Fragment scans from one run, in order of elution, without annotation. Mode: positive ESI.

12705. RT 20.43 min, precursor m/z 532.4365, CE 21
STRONG at m/z 142.1228,492.8747.
MEDIUM at m/z 81.0631,280.0563.

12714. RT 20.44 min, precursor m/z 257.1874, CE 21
STRONG at m/z 257.1875.
WEAK at m/z 195.0126,196.0051,78.0474,133.1469,188.1799,96.9898,153.1859.

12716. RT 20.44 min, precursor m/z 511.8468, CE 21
STRONG at m/z 327.2027,317.3390,89.0598,164.8336.

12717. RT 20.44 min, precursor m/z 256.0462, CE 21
STRONG at m/z 256.0460,194.0092.
MEDIUM at m/z 125.1075.

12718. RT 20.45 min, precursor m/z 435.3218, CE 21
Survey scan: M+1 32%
STRONG at m/z 162.9256,173.7890,52.0830,304.0361,272.2026,64.0115.

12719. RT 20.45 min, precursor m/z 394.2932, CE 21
STRONG at m/z 209.1172,394.2966,54.8915,304.8142,293.1851,150.0272,82.9819,346.9648,126.9679.

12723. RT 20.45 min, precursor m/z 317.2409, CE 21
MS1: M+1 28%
STRONG at m/z 102.1277.
MEDIUM at m/z 67.0018,267.1956,51.9285,71.9681,217.9161,101.9888,260.3003,215.9645.

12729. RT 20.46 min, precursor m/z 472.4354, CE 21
STRONG at m/z 102.1276,64.3023,110.6514,149.7903,92.5565,73.5596,124.6342,87.2434,113.2550,171.7103.

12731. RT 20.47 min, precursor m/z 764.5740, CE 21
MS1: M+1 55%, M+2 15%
STRONG at m/z 102.1277,764.5739.

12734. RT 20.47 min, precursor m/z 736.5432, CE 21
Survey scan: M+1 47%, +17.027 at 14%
STRONG at m/z 736.5418.
MEDIUM at m/z 663.4519,607.3903,551.3268.
WEAK at m/z 199.2265,97.8956,464.5061,609.1389,269.8193.

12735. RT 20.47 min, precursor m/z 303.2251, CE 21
STRONG at m/z 102.1277.
MEDIUM at m/z 88.1122,53.0840.

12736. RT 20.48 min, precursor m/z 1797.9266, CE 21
STRONG at m/z 923.3282,380.9302,265.5987,365.8178,171.3800,1412.1284,212.5867,273.4939.

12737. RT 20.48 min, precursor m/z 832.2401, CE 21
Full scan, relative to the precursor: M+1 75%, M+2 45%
STRONG at m/z 832.2381,355.0700.
MEDIUM at m/z 415.0355,221.0841,281.0503,299.0613,225.0440,149.0450,102.1277,89.9772.

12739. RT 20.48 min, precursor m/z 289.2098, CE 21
STRONG at m/z 88.1120.
MEDIUM at m/z 66.5755,61.7249,102.7998,80.3783,168.8318,59.7343,254.5037,70.4536,90.8945.

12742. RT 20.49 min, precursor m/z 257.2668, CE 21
STRONG at m/z 257.2669.
WEAK at m/z 195.0127,196.0053,54.0811,96.0147,61.8966,50.0041.

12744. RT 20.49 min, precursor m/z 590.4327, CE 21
STRONG at m/z 102.1276.
MEDIUM at m/z 590.4299,330.8444,183.7819,195.8655,86.8975,94.9581.

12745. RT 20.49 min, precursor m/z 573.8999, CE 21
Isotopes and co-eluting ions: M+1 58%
STRONG at m/z 427.8098,429.1621,284.9637,218.0425,314.0754,304.2317.

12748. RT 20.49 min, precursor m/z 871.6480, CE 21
STRONG at m/z 209.2012.
MEDIUM at m/z 833.8026,472.7161,384.3692,852.0334,302.1951,275.1520.

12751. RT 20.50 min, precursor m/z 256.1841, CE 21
STRONG at m/z 256.1839.
WEAK at m/z 194.0092,125.1071.

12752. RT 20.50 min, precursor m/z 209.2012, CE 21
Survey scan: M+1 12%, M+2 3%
STRONG at m/z 209.2010.
WEAK at m/z 149.0233,167.0339.

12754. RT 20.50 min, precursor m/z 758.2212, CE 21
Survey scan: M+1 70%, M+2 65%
STRONG at m/z 299.0618,300.0616,504.1107,359.0294,281.0513,355.0688,149.0449,356.0711,415.0368,282.0523.

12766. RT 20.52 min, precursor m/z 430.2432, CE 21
STRONG at m/z 430.2440,158.9640.
MEDIUM at m/z 60.0808,64.9774,80.9799,365.9996,121.0410,73.0612,84.9299.

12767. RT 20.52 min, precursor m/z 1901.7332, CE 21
STRONG at m/z 619.5612,210.0190,530.3647,1004.0701,318.0663,203.7711,180.4920.

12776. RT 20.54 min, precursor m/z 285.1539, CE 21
STRONG at m/z 285.1539,243.1068,159.0130,201.0598,116.9660,241.0916.
MEDIUM at m/z 199.0448,272.7025,252.8539,215.7833.

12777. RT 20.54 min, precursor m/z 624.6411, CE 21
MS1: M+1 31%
STRONG at m/z 88.1119.
MEDIUM at m/z 513.2538,569.3185,555.8843,283.7127,339.7755.

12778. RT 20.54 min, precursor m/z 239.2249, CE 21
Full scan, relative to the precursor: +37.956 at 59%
STRONG at m/z 102.1277.
MEDIUM at m/z 108.0726,89.0597,64.9640.

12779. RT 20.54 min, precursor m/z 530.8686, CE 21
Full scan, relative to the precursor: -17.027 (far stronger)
STRONG at m/z 369.3021,375.3372,262.3104,238.9104,249.1515.

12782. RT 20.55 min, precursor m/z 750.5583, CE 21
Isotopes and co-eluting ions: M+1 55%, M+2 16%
STRONG at m/z 88.1120,750.5583.

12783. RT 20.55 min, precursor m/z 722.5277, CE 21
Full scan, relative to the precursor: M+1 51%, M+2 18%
STRONG at m/z 722.5266,663.4529,607.3901.
MEDIUM at m/z 551.3286,495.2649.
WEAK at m/z 349.2765,127.9004,94.9905,170.7888,143.0550.

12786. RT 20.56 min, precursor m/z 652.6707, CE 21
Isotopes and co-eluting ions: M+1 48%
STRONG at m/z 88.1120,652.6722.
MEDIUM at m/z 565.5667,84.9473,281.2062.

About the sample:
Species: Homo sapiens; human cytomegalovirus
Mass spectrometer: Thermo Orbitrap Exploris 240
Study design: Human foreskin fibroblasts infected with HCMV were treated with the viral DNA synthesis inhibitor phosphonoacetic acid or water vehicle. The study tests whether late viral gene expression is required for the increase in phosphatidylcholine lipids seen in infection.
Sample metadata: treatment: HCMV infection with vehicle (water); strain: primary human foreskin fibroblasts (HFF); material: cultured primary fibroblast cells; method: positive mode, reversed phase C18; time: 72 hours post infection
Project: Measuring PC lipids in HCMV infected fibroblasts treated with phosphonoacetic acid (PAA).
